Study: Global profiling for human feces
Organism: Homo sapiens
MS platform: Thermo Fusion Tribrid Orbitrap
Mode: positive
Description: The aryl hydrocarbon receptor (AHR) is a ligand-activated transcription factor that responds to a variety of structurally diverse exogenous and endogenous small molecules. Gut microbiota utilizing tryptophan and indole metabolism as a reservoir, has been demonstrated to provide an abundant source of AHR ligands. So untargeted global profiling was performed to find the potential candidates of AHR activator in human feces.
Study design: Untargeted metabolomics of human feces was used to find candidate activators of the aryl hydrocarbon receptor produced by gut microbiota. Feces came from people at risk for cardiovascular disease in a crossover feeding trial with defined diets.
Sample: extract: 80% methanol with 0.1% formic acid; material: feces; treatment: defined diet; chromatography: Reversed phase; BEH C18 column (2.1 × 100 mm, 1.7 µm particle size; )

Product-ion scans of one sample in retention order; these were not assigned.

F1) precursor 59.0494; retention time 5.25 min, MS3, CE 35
#,mz,RelativeIntensity
1,50.0119,78
2,50.2337,100
3,50.7290,74
4,51.4917,94
5,54.0026,70
6,54.3817,74
7,56.2362,72
8,56.8820,77

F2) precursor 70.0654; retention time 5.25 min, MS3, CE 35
#,mz,RelativeIntensity
1,69.0526,7
2,70.0653,100

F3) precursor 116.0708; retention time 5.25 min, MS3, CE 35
#,mz,RelativeIntensity
1,55.3537,95
2,82.8019,100

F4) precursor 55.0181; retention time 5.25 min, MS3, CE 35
#,mz,RelativeIntensity
1,50.0413,97
2,50.5483,99
3,50.5938,98
4,52.2345,98
5,52.8716,100

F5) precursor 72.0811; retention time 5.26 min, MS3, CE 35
#,mz,RelativeIntensity
1,55.0493,4
2,55.0546,15
3,56.0498,9
4,57.0577,24
5,67.9942,4
6,70.0655,15
7,72.0809,100

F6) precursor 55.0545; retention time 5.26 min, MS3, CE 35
#,mz,RelativeIntensity
1,50.0138,86
2,50.0398,75
3,50.2314,100
4,50.4781,72
5,50.5922,71
6,52.3266,88
7,53.0213,73

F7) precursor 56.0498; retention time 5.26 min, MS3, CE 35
#,mz,RelativeIntensity
1,56.0498,100

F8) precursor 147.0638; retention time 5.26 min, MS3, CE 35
#,mz,RelativeIntensity
1,61.6789,4
2,91.0560,5
3,113.1832,5
4,116.1422,5
5,127.0478,5
6,128.0495,5
7,129.0531,75
8,147.0635,100

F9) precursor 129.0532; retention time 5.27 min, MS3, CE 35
#,mz,RelativeIntensity
1,74.0960,11
2,75.4893,12
3,77.0390,23
4,78.0421,27
5,79.6174,10
6,91.0547,12
7,92.0582,15
8,95.0491,13
9,96.0529,23
10,102.0423,22
11,120.0526,22
12,129.0526,100

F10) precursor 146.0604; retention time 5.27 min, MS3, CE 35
#,mz,RelativeIntensity
1,79.2990,22
2,83.2831,28
3,84.0007,21
4,128.0497,45
5,129.0528,100
6,146.0600,52

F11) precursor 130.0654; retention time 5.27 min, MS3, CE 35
#,mz,RelativeIntensity
1,51.5736,14
2,55.7298,14
3,65.4826,14
4,74.7988,13
5,103.0552,24
6,130.0654,100

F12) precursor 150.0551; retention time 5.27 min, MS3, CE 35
#,mz,RelativeIntensity
1,63.0786,32
2,67.0546,100
3,94.0661,92
4,114.0768,29
5,148.1710,44

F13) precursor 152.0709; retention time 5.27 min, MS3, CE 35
#,mz,RelativeIntensity
1,71.4070,21
2,74.9318,23
3,78.6947,25
4,99.3204,21
5,104.1325,22
6,133.2874,25
7,134.0606,100
8,147.2717,24

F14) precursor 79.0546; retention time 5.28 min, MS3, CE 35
#,mz,RelativeIntensity
1,51.0232,29
2,53.0391,6
3,77.0388,100
4,79.0543,26

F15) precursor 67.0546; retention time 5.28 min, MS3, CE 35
#,mz,RelativeIntensity
1,51.0231,44
2,51.6382,6
3,61.9433,7
4,65.0387,48
5,67.0544,100

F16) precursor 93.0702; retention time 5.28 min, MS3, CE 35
#,mz,RelativeIntensity
1,51.0232,10
2,70.0444,5
3,77.0387,100
4,91.0543,41
5,93.0705,13

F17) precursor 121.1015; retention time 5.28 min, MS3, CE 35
#,mz,RelativeIntensity
1,55.0545,15
2,67.0544,88
3,77.0387,9
4,79.0544,100
5,91.0547,13
6,93.0700,63
7,95.0492,7
8,121.1011,21

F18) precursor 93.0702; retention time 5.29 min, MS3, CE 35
#,mz,RelativeIntensity
1,51.0232,21
2,58.8744,9
3,68.7752,9
4,77.0387,100
5,91.0546,75
6,93.0704,26

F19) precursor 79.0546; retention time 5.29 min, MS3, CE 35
#,mz,RelativeIntensity
1,51.0231,32
2,65.0389,52
3,77.0387,100
4,79.0548,41

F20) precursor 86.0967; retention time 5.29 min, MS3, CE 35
#,mz,RelativeIntensity
1,74.6154,100

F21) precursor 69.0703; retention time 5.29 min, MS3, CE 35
#,mz,RelativeIntensity
1,53.9463,96
2,54.0563,100

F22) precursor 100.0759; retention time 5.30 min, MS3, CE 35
#,mz,RelativeIntensity
1,54.7755,5
2,56.0497,40
3,79.9891,5
4,100.0757,100

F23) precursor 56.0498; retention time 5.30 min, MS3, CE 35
#,mz,RelativeIntensity
1,50.6967,13
2,51.7409,15
3,52.0267,16
4,53.2142,15
5,53.3056,15
6,53.8555,15
7,53.8928,15
8,56.0495,100

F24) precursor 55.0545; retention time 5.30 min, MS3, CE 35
#,mz,RelativeIntensity
1,51.3280,100

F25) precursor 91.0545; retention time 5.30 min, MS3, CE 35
#,mz,RelativeIntensity
1,62.7487,5
2,63.8826,6
3,65.0388,54
4,91.0545,100

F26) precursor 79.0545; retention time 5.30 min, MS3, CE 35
#,mz,RelativeIntensity
1,51.0234,26
2,61.0567,12
3,65.0388,30
4,77.0389,100
5,79.0545,34

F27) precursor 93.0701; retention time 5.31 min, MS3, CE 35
#,mz,RelativeIntensity
1,51.0235,19
2,76.3718,17
3,77.0388,100
4,91.0548,61

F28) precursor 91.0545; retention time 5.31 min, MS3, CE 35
#,mz,RelativeIntensity
1,65.0387,53
2,91.0544,100

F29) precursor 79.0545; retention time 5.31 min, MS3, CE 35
#,mz,RelativeIntensity
1,51.0233,29
2,51.9015,12
3,57.7909,13
4,65.0385,22
5,77.0389,100
6,79.0544,39

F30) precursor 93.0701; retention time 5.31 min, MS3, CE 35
#,mz,RelativeIntensity
1,51.0235,17
2,77.0388,100
3,91.0543,37

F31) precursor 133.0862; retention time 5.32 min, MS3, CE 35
#,mz,RelativeIntensity
1,71.2237,79
2,85.5778,81
3,89.0607,100

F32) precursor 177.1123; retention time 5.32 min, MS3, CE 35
#,mz,RelativeIntensity
1,90.4739,76
2,112.7771,73
3,148.1854,100

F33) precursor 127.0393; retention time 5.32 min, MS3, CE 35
#,mz,RelativeIntensity
1,53.0388,12
2,66.4797,3
3,109.0287,8
4,127.0391,100

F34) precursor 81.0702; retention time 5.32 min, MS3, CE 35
#,mz,RelativeIntensity
1,53.0390,100
2,64.5095,23
3,79.0546,57
4,81.0701,53

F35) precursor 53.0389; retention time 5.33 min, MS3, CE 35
#,mz,RelativeIntensity
1,51.0233,100
2,53.0387,79

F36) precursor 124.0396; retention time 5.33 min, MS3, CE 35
#,mz,RelativeIntensity
1,78.0338,26
2,80.0497,52
3,96.0449,8
4,124.0393,100

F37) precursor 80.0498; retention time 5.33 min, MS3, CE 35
#,mz,RelativeIntensity
1,53.0388,17
2,56.0248,2
3,78.0344,2
4,80.0497,100

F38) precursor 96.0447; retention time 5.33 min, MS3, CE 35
#,mz,RelativeIntensity
1,50.5251,4
2,68.0497,10
3,68.2999,4
4,78.0342,18
5,96.0446,100

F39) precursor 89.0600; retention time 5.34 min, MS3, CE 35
#,mz,RelativeIntensity
1,55.9358,100
2,60.2191,96
3,62.0063,83
4,63.3386,82
5,64.1505,89
6,66.9973,92
7,67.5509,73
8,69.7555,75
9,70.9097,83
10,75.7382,73
11,78.2800,81
12,78.5602,73
13,78.5723,69
14,78.9170,73
15,80.0554,74
16,80.9847,70
17,82.0133,73
18,82.9197,82
19,84.0239,92
20,84.1695,82
21,84.8634,77

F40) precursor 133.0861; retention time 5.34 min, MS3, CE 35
#,mz,RelativeIntensity
1,73.4018,94
2,96.8176,100
3,109.2192,98
4,110.6973,96

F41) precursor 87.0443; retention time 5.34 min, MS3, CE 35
#,mz,RelativeIntensity
1,50.3196,79
2,50.4675,73
3,59.0194,81
4,59.2113,79
5,59.2183,76
6,59.3460,72
7,60.4166,75
8,70.0948,71
9,71.4441,78
10,71.7151,87
11,74.9808,86
12,78.2173,88
13,78.3198,77
14,78.6182,77
15,80.4394,81
16,82.3155,85
17,84.3798,100

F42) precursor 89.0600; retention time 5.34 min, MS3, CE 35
#,mz,RelativeIntensity
1,53.1735,74
2,55.0702,66
3,57.2467,73
4,63.0426,83
5,63.5627,73
6,65.4542,71
7,65.9178,100
8,69.6255,93
9,69.8233,84
10,71.0270,93
11,72.5966,73
12,72.6511,72
13,75.1221,86
14,76.6381,92
15,78.2494,85
16,78.8614,71
17,79.8357,73
18,81.0377,95
19,81.0644,91

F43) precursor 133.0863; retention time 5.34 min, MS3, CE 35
#,mz,RelativeIntensity
1,52.8421,79
2,58.0841,84
3,58.6307,88
4,58.9662,78
5,69.2607,77
6,70.7415,78
7,74.7635,92
8,75.4762,91
9,76.1343,77
10,80.8173,85
11,86.1731,87
12,87.6432,81
13,89.8766,85
14,94.2669,83
15,98.1253,83
16,105.6160,88
17,107.7843,79
18,108.9204,100
19,109.9710,79
20,119.1451,81
21,120.4944,78
22,126.1227,84

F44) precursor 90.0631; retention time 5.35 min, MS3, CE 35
#,mz,RelativeIntensity
1,50.3928,93
2,51.6917,85
3,51.9947,76
4,53.8069,72
5,53.9078,72
6,54.6013,91
7,55.6600,77
8,57.1620,96
9,60.0901,75
10,61.4281,80
11,61.7269,81
12,63.8423,97
13,68.0409,94
14,68.4119,84
15,72.4045,76
16,78.2054,92
17,78.5872,82
18,82.1282,87
19,84.1490,100

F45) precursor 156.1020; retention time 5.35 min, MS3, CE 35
#,mz,RelativeIntensity
1,61.7893,87
2,97.4784,77
3,132.3171,87
4,142.8203,94
5,148.1801,100

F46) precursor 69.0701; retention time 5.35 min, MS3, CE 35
#,mz,RelativeIntensity
1,64.5765,100

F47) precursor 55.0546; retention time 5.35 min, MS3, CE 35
#,mz,RelativeIntensity
1,51.6862,100

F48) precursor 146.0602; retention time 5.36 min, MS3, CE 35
#,mz,RelativeIntensity
1,128.0502,56
2,136.0549,6
3,146.0603,100

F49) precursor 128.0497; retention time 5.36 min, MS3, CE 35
#,mz,RelativeIntensity
1,69.0677,5
2,75.0232,14
3,77.0388,74
4,91.0545,22
5,95.0495,20
6,101.0388,47
7,119.0492,32
8,120.0449,6
9,128.0493,100

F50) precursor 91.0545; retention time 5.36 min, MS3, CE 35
#,mz,RelativeIntensity
1,50.3558,11
2,65.0387,68
3,91.0540,100

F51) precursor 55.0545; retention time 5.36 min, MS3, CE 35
#,mz,RelativeIntensity
1,50.7906,100

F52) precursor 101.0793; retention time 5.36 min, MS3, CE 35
#,mz,RelativeIntensity
1,50.9575,91
2,101.0794,100

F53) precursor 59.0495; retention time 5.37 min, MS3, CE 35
#,mz,RelativeIntensity
1,51.5130,100
2,52.6604,89
3,53.2352,79

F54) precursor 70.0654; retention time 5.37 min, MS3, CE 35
#,mz,RelativeIntensity
1,50.7266,82
2,51.8323,65
3,52.0760,68
4,56.3713,71
5,58.1671,72
6,58.8016,100
7,59.8200,67
8,59.8700,77
9,61.0835,64
10,61.1177,81
11,62.2078,77
12,62.5732,78
13,65.9266,63

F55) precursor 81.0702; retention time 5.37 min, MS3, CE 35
#,mz,RelativeIntensity
1,50.2339,99
2,51.2406,92
3,52.2285,87
4,54.4655,91
5,54.9902,94
6,57.3502,91
7,57.4508,71
8,58.0483,75
9,60.0510,81
10,62.3494,77
11,64.1068,97
12,69.1161,87
13,69.6148,95
14,69.7231,76
15,72.7364,100
16,75.9816,86

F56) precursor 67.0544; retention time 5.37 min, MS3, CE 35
#,mz,RelativeIntensity
1,51.0233,90
2,51.3984,64
3,51.5016,77
4,51.6586,100
5,51.6639,78
6,54.1277,78
7,55.6584,65
8,56.0277,70
9,57.9373,84
10,59.8603,86
11,60.1028,88
12,61.4198,82
13,62.2650,73

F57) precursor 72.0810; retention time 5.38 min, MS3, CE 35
#,mz,RelativeIntensity
1,55.0547,13
2,56.0498,10
3,57.0576,23
4,70.0656,16
5,72.0809,100

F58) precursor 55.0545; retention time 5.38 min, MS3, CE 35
#,mz,RelativeIntensity
1,50.4753,85
2,51.4993,91
3,51.6387,100

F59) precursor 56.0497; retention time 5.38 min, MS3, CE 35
#,mz,RelativeIntensity
1,50.1135,36
2,50.3407,37
3,54.1183,34
4,54.3897,32
5,56.0496,100

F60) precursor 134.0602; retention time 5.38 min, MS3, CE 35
#,mz,RelativeIntensity
1,79.0543,20
2,104.0499,3
3,105.0335,20
4,106.0652,58
5,116.0495,13
6,134.0600,100
